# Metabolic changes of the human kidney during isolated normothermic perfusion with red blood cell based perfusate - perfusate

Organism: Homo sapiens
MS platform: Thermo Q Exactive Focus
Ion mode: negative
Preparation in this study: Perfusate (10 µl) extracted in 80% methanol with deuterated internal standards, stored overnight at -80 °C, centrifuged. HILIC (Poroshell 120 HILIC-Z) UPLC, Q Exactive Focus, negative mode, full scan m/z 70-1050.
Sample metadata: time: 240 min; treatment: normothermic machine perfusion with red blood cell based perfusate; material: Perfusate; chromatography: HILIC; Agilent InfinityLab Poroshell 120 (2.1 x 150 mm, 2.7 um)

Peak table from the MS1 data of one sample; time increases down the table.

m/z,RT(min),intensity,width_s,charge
194.093,23.01,4.2e4,117,-
140.986,23.01,4.1e4,3,-
215.138,23.01,3.9e4,129,-
257.239,23.01,3.9e4,118,-
232.924,23.03,3.8e4,3,-
96.977,23.38,2.7e4,5,-
76.970,23.44,3.9e4,23,-
96.977,23.69,3.0e4,17,-
76.970,23.71,3.9e4,16,-
276.931,23.81,5.8e4,29,-
324.052,23.81,3.9e4,36,-
322.055,23.87,1.0e5,32,-
96.977,23.87,3.6e4,10,-
100.985,23.88,4.1e4,15,-
96.977,23.90,3.6e4,2,-
96.977,23.93,4.7e4,3,-
357.937,23.94,3.8e4,14,-
187.051,23.95,8.6e4,71,-
138.013,23.96,4.3e4,45,-
89.024,23.97,5.6e4,34,-
133.066,23.97,2.0e5,23,-
316.890,23.97,4.4e4,26,1
123.056,23.97,3.5e4,41,-
217.854,23.98,2.1e5,26,-
136.891,23.98,1.8e5,26,-
294.831,23.98,1.7e5,26,1
219.175,23.98,1.6e5,70,1
149.108,23.98,1.4e5,61,-
95.980,23.98,6.9e4,66,-
124.984,23.98,6.4e4,17,-
121.031,23.98,6.3e4,40,1
76.970,23.98,6.1e4,24,-
109.041,23.98,5.0e4,34,-
221.874,23.98,3.3e4,20,-
159.939,23.98,2.7e4,26,-
114.936,23.99,1.5e5,16,-
85.999,23.99,1.4e5,22,-
201.906,23.99,1.1e5,26,-
162.914,23.99,1.1e5,4,-
160.935,23.99,7.1e4,27,-
158.939,23.99,6.3e4,26,-
117.004,23.99,6.1e4,37,-
123.902,23.99,5.5e4,22,-
81.046,23.99,4.5e4,47,-
147.946,23.99,3.7e4,31,-
112.985,23.99,2.9e4,35,-
394.867,24.00,3.4e4,27,-
163.912,24.00,3.0e4,20,-
135.895,24.01,7.3e4,26,-
118.927,24.02,1.7e5,26,-
118.932,24.02,4.9e4,26,-
114.934,24.03,2.5e5,26,-
162.914,24.03,1.1e5,6,-
218.852,24.03,5.0e4,26,-
404.014,24.05,1.8e5,26,-
214.859,24.06,9.6e4,26,-
316.779,24.07,1.3e5,20,-
256.846,24.07,3.2e4,22,-
248.893,24.07,2.8e4,18,-
115.921,24.08,6.8e4,26,-
159.919,24.08,4.8e4,22,-
234.820,24.08,3.8e4,21,-
96.977,24.10,4.2e4,6,-
132.900,24.11,4.2e4,26,-
317.779,24.13,3.9e4,19,-
166.054,24.14,2.4e5,13,-
96.977,24.14,3.8e4,6,-
405.015,24.15,4.0e4,26,-
76.970,24.17,5.0e4,14,-
96.977,24.32,3.7e4,8,-
101.061,24.32,5.1e4,35,-
305.082,24.33,1.6e5,5,1
229.050,24.33,1.0e5,5,1
137.024,24.33,7.3e4,5,1
397.108,24.33,3.5e4,5,1
289.087,24.33,3.2e4,5,1
381.113,24.33,2.9e4,5,1
185.061,24.34,2.5e5,5,1
121.029,24.34,2.5e5,5,-
151.040,24.34,1.1e5,5,1
162.914,24.34,7.8e4,9,-
135.045,24.34,6.2e4,5,-
87.045,24.34,5.7e4,31,-
197.061,24.34,4.7e4,5,1
350.076,24.34,3.5e4,28,-
115.076,24.34,3.3e4,35,-
138.019,24.34,2.8e4,35,-
162.914,24.66,8.2e4,3,-
162.914,24.78,2.2e5,5,1
216.854,24.78,2.2e5,6,-
141.017,24.78,1.7e5,13,-
115.921,24.78,9.8e4,6,-
159.919,24.78,9.6e4,8,-
177.908,24.78,5.9e4,13,-
166.014,24.78,5.5e4,8,-
201.906,24.78,5.2e4,13,-
163.912,24.78,4.9e4,9,-
217.854,24.78,4.2e4,6,-
264.968,24.78,3.8e4,6,-
294.831,24.78,3.6e4,4,1
160.935,24.78,3.5e4,8,-
212.909,24.78,3.2e4,5,-
183.005,24.78,3.1e4,7,-
158.939,24.78,2.8e4,5,-
147.946,24.78,2.8e4,8,-
194.906,24.79,2.5e5,2,-
172.958,24.79,1.7e5,2,-
195.906,24.79,3.9e4,2,-
235.953,24.79,3.8e4,2,-
250.892,24.79,3.7e4,7,-
232.979,24.79,3.0e4,3,-
272.883,24.79,2.9e4,2,1
232.924,24.79,2.9e4,2,-
